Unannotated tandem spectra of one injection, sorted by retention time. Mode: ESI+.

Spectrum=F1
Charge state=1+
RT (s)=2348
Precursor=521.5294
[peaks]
71.073,0.15
81.096,0.14
83.016,0.12
94.992,0.17
104.135,0.15
109.043,0.11
111.002,0.10
184.013,0.20
219.111,0.10
521.533,1.00

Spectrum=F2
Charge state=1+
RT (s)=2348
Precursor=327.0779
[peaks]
56.985,0.10
72.954,0.12
90.998,0.09
99.000,0.24
221.077,0.98
225.041,0.52
227.051,0.05
234.005,0.08
239.152,1.00
251.013,0.05

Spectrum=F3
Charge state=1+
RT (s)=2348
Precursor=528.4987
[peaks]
86.067,0.06
102.078,0.19
103.091,0.04
184.107,1.00
346.282,0.03
511.414,0.14

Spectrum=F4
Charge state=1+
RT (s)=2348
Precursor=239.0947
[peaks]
44.942,0.32
56.987,0.52
72.893,0.60
90.986,0.43
95.043,0.41
97.013,0.61
105.131,0.33
138.060,0.42
184.230,0.35
222.148,1.00

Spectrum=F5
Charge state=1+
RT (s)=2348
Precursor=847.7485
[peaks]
81.051,0.17
95.045,0.19
548.518,0.59
549.544,1.00
550.388,0.48
550.728,0.43
575.497,0.17
600.476,0.14
601.506,0.70
602.537,0.55

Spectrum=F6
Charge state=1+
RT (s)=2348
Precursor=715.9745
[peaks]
384.715,0.62
426.804,0.65
441.782,0.34
468.819,0.43
483.856,0.40
510.867,1.00
514.822,0.37
542.922,0.40
578.841,0.54
606.107,0.46

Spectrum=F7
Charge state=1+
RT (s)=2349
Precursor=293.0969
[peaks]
56.988,0.09
58.966,0.07
97.064,0.05
101.048,0.67
104.988,0.06
109.099,0.06
123.073,1.00
147.019,0.05
149.011,0.26
197.126,0.16

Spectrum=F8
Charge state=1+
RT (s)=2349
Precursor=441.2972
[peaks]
56.891,0.05
70.958,0.05
95.130,0.04
99.038,1.00
102.092,0.04
123.045,0.05
159.050,0.08
181.052,0.09
352.029,0.31
381.212,0.08

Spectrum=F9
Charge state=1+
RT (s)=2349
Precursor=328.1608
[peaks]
57.057,0.11
85.035,0.06
88.085,0.05
91.099,0.05
98.966,0.18
221.107,0.78
225.021,0.40
233.880,0.06
239.030,1.00
310.034,0.05

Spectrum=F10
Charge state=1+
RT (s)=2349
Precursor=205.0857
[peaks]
56.891,0.43
81.023,0.62
122.094,0.55
123.886,0.46
132.963,0.53
149.964,1.00
160.024,0.57
163.944,0.95
177.973,0.69
188.103,0.59

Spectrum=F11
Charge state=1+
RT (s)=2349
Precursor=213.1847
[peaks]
56.985,0.30
68.987,1.00
72.922,0.16
83.078,0.25
96.977,0.21
99.092,0.72
126.074,0.23
140.968,0.37
157.141,0.22
184.974,0.18

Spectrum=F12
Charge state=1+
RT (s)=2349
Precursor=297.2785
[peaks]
54.914,0.65
56.942,0.33
68.965,0.17
72.980,0.21
81.026,0.41
90.948,0.22
97.023,0.20
225.123,0.42
227.034,1.00
282.983,0.20

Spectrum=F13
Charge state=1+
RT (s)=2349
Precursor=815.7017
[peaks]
86.119,0.05
183.989,1.00
185.040,0.25
186.142,0.07
520.320,0.04
552.959,0.05
583.093,0.03
604.315,0.03
634.444,0.05
758.734,0.04

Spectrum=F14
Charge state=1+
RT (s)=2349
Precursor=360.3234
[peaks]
56.895,0.41
94.971,0.28
99.125,0.26
100.925,0.27
109.069,0.36
128.936,1.00
141.965,0.26
149.063,0.35
163.102,0.60
185.126,0.38

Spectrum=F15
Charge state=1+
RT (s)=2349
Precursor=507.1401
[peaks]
104.117,0.12
122.987,0.71
124.114,0.13
353.936,0.27
381.790,1.00
412.187,0.16
421.026,0.13
424.040,0.23
465.819,0.13
481.788,0.20

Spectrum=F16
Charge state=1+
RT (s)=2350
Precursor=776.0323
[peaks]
384.816,0.48
426.792,0.57
468.856,0.67
483.834,0.40
510.979,1.00
514.825,0.61
542.931,0.66
578.930,0.60
606.096,0.35
715.936,0.58

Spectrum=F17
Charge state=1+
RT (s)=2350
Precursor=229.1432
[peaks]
54.914,0.20
56.949,0.08
69.011,0.32
88.039,0.25
97.040,0.09
100.047,1.00
107.936,0.15
114.039,0.23
115.048,0.15
151.033,0.20

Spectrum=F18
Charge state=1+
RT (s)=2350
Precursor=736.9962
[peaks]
426.944,0.79
468.832,0.60
482.940,0.24
510.741,1.00
525.926,0.26
552.969,0.77
616.844,0.59
619.690,0.39
620.435,0.26
658.999,0.87

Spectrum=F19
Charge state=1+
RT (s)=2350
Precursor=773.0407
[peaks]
221.007,0.47
225.022,0.59
226.118,0.57
239.041,0.79
299.074,0.44
423.790,0.67
507.920,1.00
511.941,0.73
575.948,0.59
602.883,0.64

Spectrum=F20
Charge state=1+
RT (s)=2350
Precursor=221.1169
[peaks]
56.957,0.11
73.030,1.00
73.984,0.50
74.942,0.06
86.981,0.12
91.095,0.97
92.043,0.67
138.073,0.08
166.109,0.17
180.084,0.15

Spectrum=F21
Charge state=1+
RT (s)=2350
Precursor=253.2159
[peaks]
56.960,0.76
69.018,0.42
81.001,0.44
95.083,0.46
97.015,0.39
99.020,1.00
122.989,0.37
140.926,0.59
179.137,0.32
197.093,0.88

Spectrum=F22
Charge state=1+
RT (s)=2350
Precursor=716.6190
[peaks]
369.326,0.74
385.787,0.89
426.886,0.50
427.731,0.93
469.820,0.77
484.964,0.48
511.877,1.00
515.762,0.54
580.079,0.43
607.034,0.51

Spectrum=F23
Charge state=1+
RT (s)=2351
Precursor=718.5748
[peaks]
184.131,1.00
386.721,0.08
387.757,0.13
444.754,0.09
513.851,0.10
514.190,0.07
524.852,0.12
546.012,0.11
582.029,0.20
608.949,0.15

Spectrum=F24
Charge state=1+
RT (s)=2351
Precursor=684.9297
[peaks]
239.271,0.29
355.037,0.47
356.036,0.36
358.940,0.79
359.913,0.74
429.053,0.36
430.134,1.00
476.872,0.27
518.772,0.44
621.008,0.30

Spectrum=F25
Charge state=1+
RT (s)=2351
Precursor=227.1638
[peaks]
55.005,1.00
57.021,0.03
69.068,0.03
72.986,0.21
83.105,0.52
100.132,0.06
109.105,0.03
121.121,0.02
209.169,0.05

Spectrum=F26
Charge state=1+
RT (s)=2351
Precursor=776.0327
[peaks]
426.724,0.32
469.912,0.49
484.898,0.34
510.934,0.33
511.877,1.00
515.847,0.62
543.901,0.64
579.934,0.56
607.110,0.54
716.968,0.78

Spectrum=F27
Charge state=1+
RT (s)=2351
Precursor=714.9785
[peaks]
383.761,0.90
398.753,0.27
425.828,0.94
440.993,0.28
467.838,0.68
509.889,0.82
513.799,0.76
541.924,0.29
578.000,1.00
605.023,0.81

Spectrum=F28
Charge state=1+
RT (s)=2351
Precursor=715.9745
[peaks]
386.043,0.35
427.730,0.84
442.781,0.34
469.930,0.60
484.907,0.32
511.882,1.00
515.915,0.47
543.934,0.33
580.007,0.74
606.997,0.70

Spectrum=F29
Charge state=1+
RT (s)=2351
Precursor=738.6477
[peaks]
85.998,0.03
87.118,0.02
184.047,1.00
185.042,0.12

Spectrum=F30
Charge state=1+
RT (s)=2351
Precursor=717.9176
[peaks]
184.130,0.46
386.782,0.51
428.848,1.00
443.836,0.34
470.888,0.60
512.925,0.95
523.908,0.35
544.830,0.39
580.866,0.52
607.982,0.36

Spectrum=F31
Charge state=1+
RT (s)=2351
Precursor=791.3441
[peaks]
184.108,1.00
314.351,0.19
315.120,0.19
493.431,0.33
495.486,0.29
519.402,0.60
521.479,0.63
547.502,0.30
549.543,0.32
577.462,0.31

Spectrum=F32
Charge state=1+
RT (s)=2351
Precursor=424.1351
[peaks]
56.987,0.08
89.041,0.08
99.013,1.00
132.972,0.07
352.084,0.14
353.357,0.12
353.727,0.22
354.035,0.15
381.690,0.13
406.244,0.08

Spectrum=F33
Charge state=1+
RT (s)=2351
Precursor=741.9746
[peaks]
108.892,0.09
184.018,1.00
185.140,0.16
185.965,0.10
467.412,0.35
495.381,0.18
508.824,0.11
523.606,0.30
535.893,0.16
617.911,0.23

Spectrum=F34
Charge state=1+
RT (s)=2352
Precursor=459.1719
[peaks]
159.051,1.00
167.025,0.57
221.103,0.55
225.012,0.74
226.068,0.52
239.140,0.47
240.135,0.65
299.117,0.50
300.145,0.48
383.259,0.90

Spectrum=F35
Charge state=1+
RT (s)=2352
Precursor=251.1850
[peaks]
56.998,0.40
58.955,0.68
59.971,0.23
100.906,0.18
148.951,0.18
150.017,0.21
196.161,0.35
224.005,0.20
234.050,0.54
235.146,1.00

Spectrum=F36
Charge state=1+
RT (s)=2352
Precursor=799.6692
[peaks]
86.024,0.04
184.013,1.00
184.942,0.10
381.147,0.02

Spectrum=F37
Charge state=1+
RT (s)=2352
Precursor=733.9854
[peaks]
165.031,0.30
184.011,1.00
384.736,0.32
468.962,0.44
483.587,0.35
510.839,0.67
511.599,0.28
514.927,0.39
542.962,0.55
605.952,0.37

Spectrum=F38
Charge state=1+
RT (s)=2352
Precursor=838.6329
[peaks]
125.088,0.02
184.009,1.00
185.056,0.07
571.856,0.02
598.548,0.02
655.603,0.03
655.935,0.02
656.587,0.11
695.511,0.03
780.436,0.03

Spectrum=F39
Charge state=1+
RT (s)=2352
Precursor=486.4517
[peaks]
59.960,1.00
87.999,0.10
95.079,0.09
102.029,0.20
103.012,0.06
133.033,0.07
357.786,0.06
358.781,0.10
402.763,0.10
468.437,0.05

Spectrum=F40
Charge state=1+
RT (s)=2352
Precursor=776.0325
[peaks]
271.140,0.41
386.773,0.38
513.698,1.00
517.665,0.52
521.753,0.43
522.493,0.84
545.882,0.74
582.016,0.82
609.062,0.50
719.002,0.64

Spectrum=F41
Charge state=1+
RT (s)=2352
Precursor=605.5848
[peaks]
81.105,0.06
95.130,0.13
109.123,0.07
264.282,0.07
265.316,0.14
299.259,0.76
345.964,0.07
346.365,1.00
457.787,0.07
570.512,0.56

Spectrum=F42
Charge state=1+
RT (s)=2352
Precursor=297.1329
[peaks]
56.983,0.28
69.002,0.17
73.090,0.27
81.002,0.28
91.025,0.26
224.963,0.36
227.076,1.00
229.064,0.15
281.007,0.14
283.076,0.18

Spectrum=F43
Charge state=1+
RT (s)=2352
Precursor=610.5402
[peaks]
73.034,0.11
221.151,0.28
239.251,0.16
285.019,0.29
299.050,0.33
337.243,0.31
339.308,0.23
355.113,1.00
469.030,0.12
575.542,0.40

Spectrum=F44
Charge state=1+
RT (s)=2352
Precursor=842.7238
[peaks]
81.085,0.25
108.962,0.21
121.127,0.47
184.070,1.00
547.538,0.31
571.372,0.26
575.500,0.39
603.272,0.23
603.679,0.86
783.449,0.32

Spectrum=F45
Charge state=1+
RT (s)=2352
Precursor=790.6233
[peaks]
86.113,0.03
124.944,0.03
184.015,1.00
185.004,0.19
185.986,0.12
607.593,0.03
649.647,0.02
731.630,0.06

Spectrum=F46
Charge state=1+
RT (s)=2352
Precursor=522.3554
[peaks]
56.983,0.05
71.091,0.05
81.053,0.05
83.011,0.05
95.066,0.07
121.091,0.04
123.138,0.05
184.066,1.00
359.015,0.05
504.436,0.22

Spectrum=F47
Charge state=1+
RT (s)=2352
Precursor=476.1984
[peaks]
88.059,0.28
142.032,1.00
222.122,0.29
226.036,0.29
239.036,0.29
240.061,0.39
240.796,0.28
298.168,0.48
301.913,0.30
372.173,0.53

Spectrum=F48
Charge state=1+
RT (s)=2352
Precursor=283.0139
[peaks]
54.986,0.11
88.026,0.37
142.097,1.00

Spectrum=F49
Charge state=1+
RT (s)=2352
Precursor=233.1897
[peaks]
56.917,1.00
58.914,0.36
95.127,0.25
144.924,0.21
159.135,0.28
163.094,0.28
176.983,0.69
178.025,0.22
191.155,0.26
205.099,0.29

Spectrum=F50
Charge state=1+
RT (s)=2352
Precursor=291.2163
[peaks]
56.970,0.43
71.007,0.12
105.137,0.17
121.027,0.68
123.047,0.26
197.093,0.25
213.070,0.13
248.957,0.14
273.279,0.19
291.212,1.00

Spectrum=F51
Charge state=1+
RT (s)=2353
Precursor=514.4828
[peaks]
88.078,1.00
102.004,0.06
129.020,0.05
357.053,0.22
370.885,0.07
385.014,0.20
398.777,0.07
427.050,0.05
458.190,0.06
468.709,0.06

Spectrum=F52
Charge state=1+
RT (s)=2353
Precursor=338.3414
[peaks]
56.991,1.00
83.116,0.56
100.098,0.68
182.042,0.47
209.171,0.59
210.100,0.60
213.076,0.81
227.146,0.54
249.108,0.68
267.246,0.65

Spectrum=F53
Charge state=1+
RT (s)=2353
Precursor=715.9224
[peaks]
384.804,0.94
426.771,0.89
441.791,0.33
468.791,0.76
483.843,0.40
510.924,1.00
514.841,0.51
542.920,0.45
579.059,0.66
605.885,0.29

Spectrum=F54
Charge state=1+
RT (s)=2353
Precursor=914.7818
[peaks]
88.106,0.33
184.069,0.40
245.198,0.28
355.136,0.21
521.737,0.21
601.414,0.58
601.805,1.00
603.561,0.79
632.403,0.28
646.569,0.41

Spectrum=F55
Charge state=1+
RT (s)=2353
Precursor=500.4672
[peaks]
55.925,0.02
58.964,0.03
70.997,0.02
74.019,1.00
117.058,0.02
185.186,0.05
203.105,0.12
306.013,0.03
482.190,0.03
500.463,0.15

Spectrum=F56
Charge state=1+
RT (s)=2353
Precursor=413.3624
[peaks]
71.063,0.63
111.133,0.81
129.132,0.76
146.929,0.79
301.359,0.74
307.185,0.60
355.739,0.62
357.650,1.00
357.975,0.76
385.759,0.64

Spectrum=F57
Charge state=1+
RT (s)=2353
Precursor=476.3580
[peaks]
149.004,0.53
167.098,0.40
221.068,0.76
225.019,0.78
227.061,0.16
238.966,1.00
295.097,0.71
299.006,0.88
369.121,0.62
381.265,0.22

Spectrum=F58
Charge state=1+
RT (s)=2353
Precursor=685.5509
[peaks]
72.994,0.07
149.005,0.07
225.139,0.20
227.100,0.05
359.165,0.15
360.013,0.16
379.253,0.05
511.908,0.05
570.548,1.00
570.989,0.05

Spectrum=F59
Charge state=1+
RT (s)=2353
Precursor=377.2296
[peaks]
96.969,0.15
100.107,0.13
102.054,0.79
105.096,0.34
108.952,0.13
134.906,0.16
150.074,0.12
179.067,0.25
262.226,0.12
336.223,1.00

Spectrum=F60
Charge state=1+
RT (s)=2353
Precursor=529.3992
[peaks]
85.011,0.03
86.077,0.05
102.096,0.20
103.061,0.03
104.111,0.66
184.003,1.00
511.418,0.23

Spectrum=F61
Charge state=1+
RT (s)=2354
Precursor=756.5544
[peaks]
86.111,0.03
124.988,0.02
184.086,1.00
185.142,0.14
484.785,0.02

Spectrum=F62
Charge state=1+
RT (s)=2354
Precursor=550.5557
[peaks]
73.063,0.11
149.044,0.18
166.971,0.17
221.098,0.76
225.064,0.47
239.026,1.00
295.069,0.32
298.991,0.45
369.151,0.29
382.786,0.11

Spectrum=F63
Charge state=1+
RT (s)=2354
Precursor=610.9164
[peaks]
91.066,0.23
221.071,0.16
240.052,0.15
299.047,0.27
300.039,0.15
355.112,0.51
356.028,1.00
426.705,0.17
468.782,0.12
510.921,0.30

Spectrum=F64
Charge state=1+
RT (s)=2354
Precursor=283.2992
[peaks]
54.925,0.10
88.119,0.36
142.084,1.00

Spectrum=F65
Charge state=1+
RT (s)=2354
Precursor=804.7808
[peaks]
86.097,0.14
146.952,0.15
184.098,0.21
284.329,0.11
522.596,0.47
551.245,0.06
599.446,0.15
621.496,1.00
745.513,0.33
786.927,0.06

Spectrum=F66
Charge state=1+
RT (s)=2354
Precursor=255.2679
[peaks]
54.913,0.41
57.053,1.00
68.998,0.79
83.115,0.50
109.093,0.40
114.064,0.45
135.126,0.45
142.099,0.39
195.029,0.54
199.158,0.87

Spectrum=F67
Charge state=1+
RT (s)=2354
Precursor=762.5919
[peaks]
86.088,0.03
184.061,1.00
185.031,0.26
185.978,0.11

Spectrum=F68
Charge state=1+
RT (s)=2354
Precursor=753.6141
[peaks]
86.058,0.04
125.100,0.02
184.047,1.00
185.041,0.26
186.154,0.11
482.408,0.02
570.539,0.08

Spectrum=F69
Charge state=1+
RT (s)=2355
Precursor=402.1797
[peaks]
99.091,0.82
149.040,0.37
221.034,0.52
222.028,0.70
225.030,0.88
226.079,0.89
239.124,0.42
240.018,0.86
296.073,1.00
299.983,0.42

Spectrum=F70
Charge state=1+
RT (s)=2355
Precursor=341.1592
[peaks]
54.956,0.18
56.998,0.23
71.093,0.13
73.010,1.00
81.062,0.09
85.116,0.09
91.040,0.92
98.972,0.88
285.286,0.10
325.016,0.26

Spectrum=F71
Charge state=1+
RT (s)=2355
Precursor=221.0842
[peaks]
44.976,0.06
56.996,0.08
73.016,0.18
74.977,0.10
91.015,0.15
93.122,0.12
135.055,0.05
148.976,1.00
177.049,0.07
209.053,0.08

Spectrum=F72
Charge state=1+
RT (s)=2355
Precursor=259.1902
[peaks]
57.076,0.37
69.006,0.27
101.047,0.52
111.025,0.32
122.977,1.00
129.094,0.29
133.161,0.33
149.051,0.24
175.204,0.47
217.037,0.38

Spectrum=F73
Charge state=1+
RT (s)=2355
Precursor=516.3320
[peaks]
81.039,0.04
88.076,0.04
102.081,1.00
119.122,0.15
127.142,0.10
133.172,0.09
134.984,0.05
327.270,0.11
355.304,0.34
413.492,0.04

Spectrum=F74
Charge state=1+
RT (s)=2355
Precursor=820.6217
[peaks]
184.021,1.00
521.427,0.09
522.524,0.15
523.444,0.23
546.488,0.21
547.501,0.25
548.455,0.13
549.390,0.11
574.339,0.10
575.597,0.17

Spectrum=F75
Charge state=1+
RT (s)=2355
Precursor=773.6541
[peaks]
183.994,1.00
185.100,0.11
382.711,0.04
424.772,0.05
466.891,0.10
508.876,0.07
540.964,0.05
604.053,0.08
649.596,0.08
713.998,0.08

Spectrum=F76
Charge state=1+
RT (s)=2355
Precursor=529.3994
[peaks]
103.125,0.10
104.060,0.92
105.093,0.24
109.060,0.11
184.093,1.00
185.135,0.35
313.276,0.10
369.300,0.37
495.326,0.09
512.403,0.25

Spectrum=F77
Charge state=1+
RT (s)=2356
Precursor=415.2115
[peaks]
57.045,0.04
73.996,0.05
91.096,0.05
101.043,0.05
111.063,0.07
119.041,1.00
120.049,0.55
202.051,0.05
255.062,0.05
346.010,0.15

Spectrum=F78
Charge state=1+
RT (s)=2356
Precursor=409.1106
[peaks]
57.007,0.13
83.042,0.18
101.083,0.08
228.954,1.00
270.858,0.43
271.223,0.56
338.656,0.08
349.161,0.08
353.009,0.07
391.305,0.17

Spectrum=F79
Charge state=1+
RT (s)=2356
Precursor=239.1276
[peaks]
56.987,0.37
72.965,0.44
89.002,0.24
91.004,0.65
95.087,0.30
105.037,0.30
109.078,0.23
123.120,0.26
133.044,0.15
221.040,1.00

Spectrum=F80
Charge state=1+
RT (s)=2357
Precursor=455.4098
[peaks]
71.101,0.18
102.020,0.17
109.121,0.14
149.077,0.23
167.121,0.12
231.161,1.00
357.659,0.33
371.709,0.19
385.736,0.20
413.698,0.13

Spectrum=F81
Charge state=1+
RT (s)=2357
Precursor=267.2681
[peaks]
57.016,1.00
68.939,0.19
95.056,0.25
97.067,0.24
98.989,0.26
111.071,0.18
121.054,0.18
147.062,0.28
151.055,0.22
193.029,0.19

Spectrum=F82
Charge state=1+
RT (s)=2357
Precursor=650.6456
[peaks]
264.202,1.00
282.316,0.14
354.842,0.14
481.911,0.13
508.922,0.37
523.566,0.14
523.972,0.14
550.994,0.60
582.946,0.14
632.742,0.28

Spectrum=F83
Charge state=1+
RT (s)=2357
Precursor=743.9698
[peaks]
412.768,0.47
454.845,0.48
469.813,0.37
483.780,0.13
496.926,0.47
511.862,0.68
525.880,0.20
538.940,0.99
578.841,0.19
620.884,1.00

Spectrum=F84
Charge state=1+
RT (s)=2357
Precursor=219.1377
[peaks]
44.936,0.09
54.974,0.09
83.084,0.07
100.109,1.00
101.021,0.08
111.008,0.15
111.940,0.19
154.993,0.07
156.008,0.26
174.031,0.16

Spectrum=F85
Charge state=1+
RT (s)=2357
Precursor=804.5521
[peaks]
146.929,0.19
184.154,0.16
495.291,0.13
522.563,0.13
551.310,0.13
599.512,0.11
607.254,0.07
607.600,0.08
621.531,1.00
745.588,0.38

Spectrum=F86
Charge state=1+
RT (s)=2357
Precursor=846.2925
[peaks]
221.006,0.67
225.157,0.57
239.153,1.00
295.032,0.46
299.038,0.44
548.628,0.38
551.527,0.44
573.514,0.48
574.511,0.33
575.591,0.45

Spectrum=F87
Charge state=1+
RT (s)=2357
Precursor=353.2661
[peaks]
56.944,0.60
58.919,0.34
68.952,0.32
70.995,0.31
82.983,0.25
99.018,1.00
100.035,0.34
122.991,0.22
135.127,0.22
334.976,0.26

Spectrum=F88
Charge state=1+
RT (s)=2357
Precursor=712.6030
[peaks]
146.992,0.17
243.186,0.19
367.322,0.18
369.387,1.00
439.275,0.30
465.951,0.24
480.882,0.22
512.047,0.20
571.539,0.32
575.742,0.18

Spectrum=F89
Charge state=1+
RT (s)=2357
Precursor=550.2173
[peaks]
223.150,0.08
226.949,0.08
239.057,0.12
240.075,0.10
241.140,0.08
356.883,0.37
384.793,1.00
426.807,0.63
468.816,0.35
510.944,0.15

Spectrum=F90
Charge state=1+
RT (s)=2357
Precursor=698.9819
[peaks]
221.129,0.66
224.964,0.83
239.122,1.00
240.055,0.60
295.087,0.48
296.028,0.39
299.061,0.70
300.035,0.49
370.108,0.31
635.065,0.32

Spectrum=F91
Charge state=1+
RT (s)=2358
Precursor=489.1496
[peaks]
105.044,1.00
119.068,0.12
122.950,0.41
328.286,0.13
377.237,0.16
393.089,0.30
401.052,0.19
411.207,0.72
418.944,0.56
419.349,0.15

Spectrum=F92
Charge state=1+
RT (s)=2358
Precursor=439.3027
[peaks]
56.971,0.14
70.999,0.08
95.125,0.08
109.013,0.06
121.146,0.10
136.915,0.06
327.087,1.00
379.301,0.19
383.099,0.78
383.411,0.40

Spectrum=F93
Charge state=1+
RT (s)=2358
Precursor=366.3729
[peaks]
56.940,0.95
58.957,0.60
68.987,0.45
80.999,0.47
95.036,0.46
97.047,0.66
100.982,1.00
135.041,0.64
324.121,0.43
349.390,0.45

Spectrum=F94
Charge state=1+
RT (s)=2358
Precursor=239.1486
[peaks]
56.981,0.27
58.973,0.38
81.068,0.21
93.058,0.22
95.016,0.25
107.051,0.27
135.045,0.20
219.148,0.21
219.976,0.27
237.132,1.00

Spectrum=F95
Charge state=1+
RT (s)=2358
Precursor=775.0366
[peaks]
314.307,0.53
315.354,1.00
383.702,0.20
425.834,0.22
467.873,0.25
510.062,0.42
541.747,0.15
578.055,0.23
605.079,0.16
714.977,0.23

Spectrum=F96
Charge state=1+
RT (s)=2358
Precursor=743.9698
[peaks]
184.033,1.00
413.685,0.35
455.744,0.31
497.924,0.23
511.832,0.18
512.795,0.21
539.768,0.51
540.076,0.24
579.962,0.18
621.715,0.83

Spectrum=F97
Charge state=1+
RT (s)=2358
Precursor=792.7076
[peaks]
184.074,1.00
313.371,0.08
493.446,0.23
495.434,0.20
519.492,0.43
521.559,0.37
547.552,0.26
549.505,0.19
575.574,0.20
577.555,0.10

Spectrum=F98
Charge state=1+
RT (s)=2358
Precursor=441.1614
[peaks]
99.087,1.00
159.004,0.11
181.098,0.05
265.215,0.06
352.098,0.35
356.318,0.07
356.815,0.14
370.753,0.10
381.282,0.08
398.842,0.05

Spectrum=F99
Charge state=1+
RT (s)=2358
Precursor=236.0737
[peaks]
55.934,0.12
56.992,0.31
58.037,0.15
77.034,0.09
95.119,0.42
104.042,0.13
105.105,0.10
141.003,0.47
180.066,0.26
219.038,1.00

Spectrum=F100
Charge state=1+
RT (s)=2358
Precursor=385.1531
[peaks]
73.026,0.22
149.106,0.32
166.971,0.19
225.041,0.45
227.073,1.00
239.014,0.22
241.086,0.29
298.174,0.16
301.065,0.31
358.669,0.41

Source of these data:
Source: Homo sapiens
Acquired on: Orbitrap Eclipse
Study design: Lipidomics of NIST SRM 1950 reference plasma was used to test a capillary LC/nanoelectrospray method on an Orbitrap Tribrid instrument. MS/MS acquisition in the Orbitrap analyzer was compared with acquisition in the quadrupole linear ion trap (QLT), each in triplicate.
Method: MS/MS in quadrupole linear ion trap
Material: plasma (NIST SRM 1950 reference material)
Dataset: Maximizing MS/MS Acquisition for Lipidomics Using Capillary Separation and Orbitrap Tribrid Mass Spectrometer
